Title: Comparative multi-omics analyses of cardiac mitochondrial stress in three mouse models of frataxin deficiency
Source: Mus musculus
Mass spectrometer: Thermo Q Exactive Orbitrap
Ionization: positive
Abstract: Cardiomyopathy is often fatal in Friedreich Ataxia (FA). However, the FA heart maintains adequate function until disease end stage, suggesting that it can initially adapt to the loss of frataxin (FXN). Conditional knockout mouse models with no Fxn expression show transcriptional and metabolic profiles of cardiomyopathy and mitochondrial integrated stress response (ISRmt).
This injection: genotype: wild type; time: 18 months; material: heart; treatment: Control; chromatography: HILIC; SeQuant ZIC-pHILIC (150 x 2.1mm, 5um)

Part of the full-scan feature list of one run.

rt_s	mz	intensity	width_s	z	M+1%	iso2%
685	345.140	8.4e4	17	-	-	-
685	477.113	7.3e4	7	-	-	-
685	471.181	6.2e4	10	-	-	-
685	89.071	5.7e4	15	-	-	-
685	383.116	5.4e4	7	-	-	-
685	111.092	5.4e4	7	-	-	-
685	303.177	5.2e4	6	-	-	-
685	358.073	4.7e4	8	-	-	-
685	391.192	3.9e4	6	-	-	-
685	758.219	3.8e4	22	-	-	-
685	173.091	3.3e4	9	-	-	-
685	490.225	3.3e4	5	-	-	-
685	329.004	2.7e4	6	-	-	-
686	541.161	1.9e5	7	1	17	-
686	162.022	8.5e4	11	-	-	-
686	82.048	7.1e4	13	-	-	-
686	175.071	6.4e4	6	-	-	-
686	208.075	3.8e4	11	-	-	-
686	361.135	3.3e4	6	-	-	-
686	626.154	3.2e4	7	-	-	-
688	233.149	2.3e5	10	-	-	-
688	275.171	1.4e5	11	-	-	-
688	234.144	1.3e5	7	-	-	-
688	186.034	8.5e4	30	-	-	-
688	267.171	7.9e4	17	-	-	-
688	131.046	7.1e4	4	-	-	-
688	333.176	5.3e4	5	-	-	-
688	254.069	4.4e4	7	-	-	-
689	352.054	3.8e5	14	1	12	-
689	249.108	1.4e5	8	-	-	-
689	90.091	1.3e5	63	-	-	-
689	213.094	1.1e5	24	-	-	-
689	282.118	9.0e4	10	-	-	-
689	110.071	8.4e4	17	-	-	-
689	138.074	8.0e4	28	-	-	-
689	699.116	6.2e4	6	-	-	-
689	367.122	5.7e4	11	-	-	-
690	261.155	1.5e5	13	-	-	-
690	306.093	1.4e5	11	-	-	-
690	180.105	1.3e5	49	-	-	-
690	189.087	1.3e5	11	-	-	-
690	374.036	8.4e4	13	-	-	-
690	80.049	7.5e4	8	-	-	-
690	447.026	7.3e4	6	1	32	-
690	529.173	3.1e4	10	-	-	-
690	304.100	3.1e4	5	-	-	-
690	103.062	2.9e4	10	-	-	-
690	401.151	2.7e4	19	-	-	-
691	172.060	2.0e5	12	-	-	-
691	335.063	1.8e5	12	-	-	-
691	131.047	1.6e5	8	-	-	-
691	392.033	7.4e4	12	-	-	-
691	181.028	7.2e4	23	-	-	-
691	139.050	7.1e4	81	-	-	-
691	318.177	6.4e4	11	-	-	-
691	594.399	5.8e4	8	-	-	-
691	137.046	5.8e4	12	-	-	-
691	75.031	5.8e4	11	-	-	-
691	231.133	3.5e4	22	-	-	-
691	230.051	2.8e4	12	-	-	-
691	530.270	2.8e4	10	-	-	-
691	319.071	2.7e4	14	-	-	-
691	276.155	2.7e4	10	-	-	-
691	252.082	2.5e4	14	-	-	-
692	131.034	4.5e5	10	-	-	-
692	226.037	2.3e5	10	-	-	-
692	466.124	1.4e5	11	-	-	-
692	345.083	1.2e5	16	-	-	-
692	666.131	1.1e5	14	-	-	-
692	180.086	1.0e5	12	-	-	-
692	85.028	9.8e4	12	-	-	-
692	148.499	9.5e4	10	-	-	-
692	637.231	7.7e4	15	-	-	-
692	153.066	7.2e4	342	-	-	-
692	214.006	6.2e4	5	-	-	-
692	309.165	2.9e4	7	-	-	-
692	115.063	2.5e4	60	-	-	-
693	317.082	3.6e5	11	1	20	17
693	361.058	1.4e5	11	-	-	-
693	332.094	9.1e4	6	-	-	-
693	436.141	8.2e4	7	-	-	-
693	187.108	7.7e4	51	-	-	-
693	345.105	5.6e4	8	-	-	-
693	207.998	3.5e4	11	-	-	-
693	495.074	3.4e4	8	-	-	-
695	347.228	4.6e5	12	1	21	-
695	359.147	4.3e5	14	-	-	-
695	435.127	3.5e5	8	-	-	-
695	198.043	3.3e5	11	-	-	-
695	250.051	2.7e5	32	-	-	-
695	339.065	1.4e5	10	-	-	-
695	339.077	1.1e5	13	-	-	-
695	152.038	1.1e5	12	-	-	-
695	310.113	1.0e5	7	-	-	-
695	169.079	1.0e5	18	-	-	-
695	130.057	9.7e4	12	-	-	-
695	488.106	9.1e4	10	-	-	-
695	322.070	9.1e4	8	-	-	-
695	169.986	8.9e4	11	-	-	-
695	370.003	8.7e4	10	-	-	-
695	242.006	7.9e4	8	-	-	-
695	464.135	7.4e4	7	-	-	-
695	613.178	6.8e4	8	-	-	-
695	167.081	6.5e4	15	-	-	-
695	228.232	6.4e4	65	-	-	-
695	239.102	6.2e4	11	-	-	-
695	684.201	2.6e4	8	-	-	-
696	310.056	2.8e5	10	-	-	-
696	220.025	1.7e5	10	-	-	-
696	296.050	1.4e5	10	-	-	-
696	206.048	1.4e5	8	-	-	-
696	345.096	1.3e5	11	-	-	-
696	172.116	1.2e5	132	-	-	-
696	317.095	1.2e5	12	-	-	-
696	274.103	1.0e5	12	-	-	-
696	332.038	9.7e4	8	-	-	-
696	208.064	9.2e4	7	-	-	-
696	306.129	6.8e4	9	-	-	-
696	168.069	6.1e4	23	-	-	-
696	617.140	2.6e4	14	-	-	-
697	232.140	4.2e5	13	1	10	-
697	790.103	1.3e5	14	-	-	-
697	246.119	5.3e4	10	-	-	-
697	186.016	4.8e4	11	-	-	-
697	347.167	4.1e4	10	-	-	-
697	119.060	3.5e4	50	-	-	-
697	386.191	3.2e4	16	-	-	-
698	274.068	2.7e5	10	-	-	-
698	288.119	7.6e4	16	-	-	-
698	132.071	6.2e4	4	-	-	-
698	169.058	4.7e4	7	-	-	-
700	319.119	1.2e5	9	2	38	-
700	213.123	5.7e4	60	-	-	-
700	262.150	5.5e4	11	-	-	-
700	347.042	4.9e4	5	-	-	-
700	373.208	4.4e4	9	-	-	-
700	812.085	3.6e4	14	-	-	-
700	201.087	3.5e4	10	-	-	-
700	348.047	2.9e4	12	-	-	-
700	168.065	2.7e4	6	-	-	-
701	511.096	3.2e5	12	1	17	-
701	442.185	2.6e5	9	1	19	-
701	144.065	2.6e5	11	-	-	-
701	167.093	9.2e4	40	-	-	-
701	170.092	6.8e4	30	-	-	-
701	303.067	4.8e4	6	-	-	-
701	533.078	4.7e4	7	-	-	-
701	139.086	4.5e4	387	-	-	-
701	102.066	3.5e4	114	-	-	-
701	154.086	3.1e4	41	-	-	-
701	253.080	2.6e4	6	-	-	-
701	70.065	2.6e4	7	-	-	-
702	117.066	8.9e4	31	-	-	-
702	254.069	6.7e4	10	-	-	-
702	270.148	5.3e4	34	-	-	-
702	791.105	4.2e4	14	-	-	-
702	423.182	3.9e4	15	-	-	-
702	193.982	3.6e4	13	-	-	-
703	204.134	2.0e5	12	-	-	-
703	212.105	7.6e4	14	-	-	-
703	281.098	4.6e4	9	-	-	-
703	326.101	3.8e4	9	-	-	-
703	218.113	3.2e4	23	-	-	-
703	157.074	3.0e4	16	-	-	-
703	245.060	2.7e4	9	-	-	-
705	285.119	1.9e5	15	-	-	-
705	289.051	1.2e5	9	-	-	-
705	273.119	7.3e4	11	-	-	-
705	311.033	6.7e4	10	-	-	-
705	291.069	6.4e4	7	-	-	-
705	291.040	5.7e4	11	-	-	-
705	212.022	3.8e4	9	-	-	-
705	242.063	3.5e4	6	-	-	-
705	133.061	3.1e4	39	-	-	-
705	329.156	2.7e4	5	-	-	-
705	431.072	2.6e4	6	-	-	-
706	559.158	4.2e5	28	1	21	-
706	157.061	3.5e5	9	-	-	-
706	74.024	2.5e5	10	-	-	-
706	156.026	1.9e5	9	-	-	-
706	175.071	1.3e5	10	-	-	-
706	267.082	1.1e5	6	-	-	-
706	333.027	8.7e4	13	-	-	-
706	135.042	6.0e4	7	-	-	-
706	308.109	4.9e4	14	-	-	-
706	424.077	4.2e4	6	-	-	-
706	126.074	4.0e4	64	-	-	-
706	401.043	3.5e4	6	-	-	-
706	291.129	3.4e4	8	-	-	-
706	446.059	3.4e4	7	-	-	-
706	345.132	3.1e4	5	-	-	-
706	344.051	2.9e4	17	-	-	-
706	147.113	2.8e4	16	-	-	-
706	164.092	2.6e4	15	-	-	-
706	372.176	2.5e4	5	-	-	-
707	311.983	7.7e4	10	-	-	-
707	328.125	6.4e4	11	-	-	-
707	422.089	5.2e4	6	-	-	-
707	289.064	5.1e4	9	-	-	-
707	190.071	4.2e4	19	-	-	-
707	197.990	3.7e4	9	-	-	-
707	290.937	3.5e4	6	-	-	-
707	259.059	3.1e4	10	-	-	-
707	234.941	3.1e4	7	-	-	-
707	306.941	2.5e4	5	-	-	-
708	276.119	4.4e5	9	-	-	-
708	306.093	1.7e5	11	-	-	-
708	156.964	1.3e5	10	-	-	-
708	318.202	1.3e5	13	-	-	-
708	219.097	1.2e5	15	-	-	-
708	262.139	7.7e4	33	-	-	-
708	290.000	4.3e4	8	-	-	-
708	126.102	3.8e4	50	-	-	-
708	268.956	3.7e4	5	-	-	-
708	218.124	3.7e4	11	-	-	-
708	298.101	3.2e4	6	-	-	-
708	333.086	3.0e4	38	-	-	-
708	88.050	2.6e4	36	-	-	-
710	271.103	1.7e5	25	-	-	-
710	160.075	1.3e5	40	-	-	-
710	255.058	8.4e4	8	-	-	-
710	249.108	7.8e4	10	-	-	-
710	527.158	5.4e4	11	-	-	-
710	233.160	4.7e4	13	-	-	-
710	233.077	4.3e4	10	-	-	-
710	184.090	3.4e4	24	-	-	-
710	332.156	3.2e4	8	-	-	-
711	297.034	1.8e5	11	-	-	-
711	408.089	1.2e5	9	-	-	-
711	247.129	1.1e5	10	-	-	-
711	275.135	1.1e5	11	-	-	-
711	637.135	6.4e4	25	-	-	-
711	290.084	3.7e4	11	-	-	-
711	522.202	3.0e4	23	-	-	-
711	431.009	2.7e4	5	-	-	-
712	190.118	2.3e5	9	-	-	-
712	151.086	1.8e5	21	-	-	-
712	256.092	1.6e5	10	-	-	-
712	144.102	1.3e5	11	-	-	-
712	199.044	7.9e4	10	-	-	-
712	177.102	6.3e4	36	-	-	-
712	319.161	5.6e4	11	-	-	-
712	173.092	3.8e4	19	-	-	-
712	113.000	3.4e4	13	-	-	-
712	199.990	3.2e4	8	-	-	-
713	276.155	1.2e5	13	-	-	-
713	271.045	6.7e4	11	-	-	-
713	203.052	6.1e4	8	-	-	-
713	132.072	6.0e4	29	-	-	-
713	212.053	5.4e4	13	-	-	-
713	232.036	3.7e4	26	-	-	-
713	216.066	2.6e4	18	-	-	-
715	261.121	9.6e4	13	-	-	-
715	319.016	5.4e4	10	-	-	-
715	405.199	5.2e4	11	1	39	-
715	263.061	3.6e4	8	-	-	-
715	244.079	3.6e4	6	-	-	-
715	241.115	2.9e4	9	-	-	-
716	247.140	2.4e5	9	-	-	-
716	105.042	1.9e5	49	-	-	-
716	260.197	1.3e5	15	1	13	-
716	205.118	8.5e4	8	-	-	-
716	177.087	6.4e4	15	-	-	-
716	128.953	5.4e4	8	-	-	-
716	289.162	5.1e4	9	-	-	-
716	393.297	4.2e4	11	-	-	-
716	332.095	3.6e4	6	-	-	-
716	261.155	3.1e4	6	-	-	-
716	345.249	2.8e4	11	-	-	-
716	249.144	2.8e4	5	-	-	-
717	290.145	2.3e5	8	-	-	-
717	74.060	1.7e5	59	-	-	-
717	542.067	5.7e4	20	-	-	-
717	284.085	5.4e4	11	-	-	-
717	165.066	5.2e4	29	-	-	-
717	469.048	3.8e4	8	-	-	-
717	443.058	3.4e4	9	-	-	-
717	416.071	3.3e4	5	-	-	-
717	232.958	3.3e4	5	-	-	-
717	170.081	2.8e4	14	-	-	-
718	216.985	2.4e5	9	-	-	-
718	304.161	1.0e5	9	-	-	-
718	335.134	7.2e4	13	-	-	-
718	185.990	5.9e4	6	-	-	-
718	272.980	5.0e4	20	-	-	-
720	470.143	9.7e4	14	-	-	-
720	280.102	8.5e4	13	-	-	-
720	358.003	8.2e4	9	-	-	-
720	220.003	4.0e4	15	-	-	-
720	458.181	3.1e4	26	-	-	-
720	262.092	2.9e4	11	-	-	-
721	164.008	2.2e5	16	-	-	-
721	268.103	6.1e4	30	-	-	-
721	326.101	5.2e4	11	-	-	-
722	292.102	4.5e5	10	1	12	-
722	252.072	1.6e5	10	-	-	-
722	205.035	1.0e5	16	-	-	-
722	477.041	7.8e4	11	-	-	-
722	305.027	7.2e4	11	-	-	-
722	530.018	6.6e4	14	-	-	-
722	319.124	4.5e4	10	-	-	-
722	142.020	4.1e4	8	-	-	-
723	262.103	4.1e5	11	1	10	-
723	144.982	4.0e5	59	-	-	-
723	190.107	3.6e5	241	1	10	-
723	260.053	1.8e5	10	-	-	-
723	146.980	1.7e5	46	-	-	-
723	353.114	1.4e5	14	-	-	-
723	302.063	9.8e4	15	-	-	-
723	186.087	5.0e4	45	-	-	-
723	156.065	4.7e4	14	-	-	-
723	424.064	4.7e4	7	-	-	-
723	277.139	4.7e4	13	-	-	-
723	649.054	4.7e4	10	-	-	-
723	277.122	4.0e4	13	-	-	-
723	274.092	3.2e4	10	-	-	-
723	702.030	2.8e4	11	-	-	-
723	173.071	2.7e4	26	-	-	-
725	508.035	2.1e5	11	1	13	-
725	455.059	1.5e5	10	-	-	-
725	470.047	7.7e4	14	-	-	-
725	173.027	6.5e4	9	-	-	-
725	212.103	6.2e4	11	-	-	-
725	680.050	5.0e4	10	-	-	-
725	627.071	3.9e4	9	-	-	-
725	374.006	3.5e4	15	-	-	-
725	157.097	3.4e4	111	-	-	-
725	181.037	3.4e4	6	-	-	-
725	421.076	3.3e4	13	-	-	-
725	184.060	3.0e4	7	-	-	-
725	852.061	2.7e4	6	-	-	-
726	214.047	3.9e5	9	-	-	-
726	336.021	3.6e5	13	1	7	-
726	486.053	2.2e5	10	-	-	-
726	509.998	1.4e5	7	-	-	-
726	276.084	9.7e4	11	-	-	-
726	212.105	9.1e4	12	-	-	-
726	322.025	6.0e4	11	-	-	-
726	380.112	5.5e4	10	-	-	-
726	306.058	5.2e4	15	-	-	-
726	223.074	4.7e4	11	-	-	-
726	658.067	4.6e4	6	-	-	-
726	475.160	4.0e4	14	-	-	-
726	204.086	4.0e4	7	-	-	-
726	372.045	3.3e4	9	-	-	-
726	651.016	3.3e4	7	-	-	-
726	531.980	3.2e4	13	-	-	-
726	703.994	3.1e4	7	-	-	-
726	143.023	3.0e4	9	-	-	-
726	356.086	2.7e4	9	-	-	-
726	84.057	2.6e4	132	-	-	-
726	288.065	2.5e4	10	-	-	-
727	250.998	1.4e5	11	-	-	-
727	517.048	1.3e5	9	-	-	-
727	390.962	1.2e5	9	-	-	-
727	539.031	1.2e5	10	-	-	-
727	353.020	9.7e4	10	-	-	-
727	406.090	8.7e4	18	-	-	-
727	116.011	7.7e4	11	-	-	-
727	368.980	7.6e4	7	-	-	-
727	210.977	7.0e4	11	-	-	-
727	155.010	6.8e4	9	-	-	-
727	540.991	6.0e4	7	-	-	-
727	327.023	5.9e4	7	-	-	-
727	284.053	5.9e4	14	-	-	-
727	375.002	5.7e4	12	-	-	-
727	320.073	5.5e4	15	-	-	-
727	327.045	5.1e4	5	-	-	-
727	174.076	4.4e4	14	-	-	-
727	405.001	4.2e4	12	-	-	-
727	411.152	4.2e4	7	-	-	-
727	425.022	4.0e4	9	-	-	-
727	176.961	4.0e4	11	-	-	-
727	480.104	3.4e4	9	-	-	-
727	527.076	3.4e4	21	-	-	-
727	350.969	3.2e4	5	-	-	-
727	426.983	2.6e4	14	-	-	-
727	352.023	2.6e4	6	-	-	-
728	191.066	2.0e5	13	-	-	-
728	388.998	1.4e5	18	-	-	-
728	561.012	1.1e5	11	-	-	-
728	253.008	8.4e4	10	-	-	-
728	257.000	6.4e4	16	-	-	-
728	247.048	6.3e4	15	-	-	-
728	235.092	6.2e4	14	-	-	-
728	231.026	3.8e4	11	-	-	-
728	228.123	3.0e4	11	-	-	-
728	386.061	2.7e4	9	-	-	-
728	267.097	2.6e4	5	-	-	-
730	205.082	1.8e5	11	-	-	-
730	450.127	1.3e5	14	1	18	-
730	187.071	8.3e4	9	-	-	-
730	508.170	6.0e4	16	-	-	-
730	582.060	3.3e4	10	-	-	-
730	308.072	2.9e4	14	-	-	-
731	560.078	3.4e5	11	1	17	-
731	384.056	1.5e5	11	-	-	-
731	269.074	1.0e5	8	-	-	-
731	255.064	7.5e4	10	-	-	-
731	267.023	5.8e4	9	-	-	-
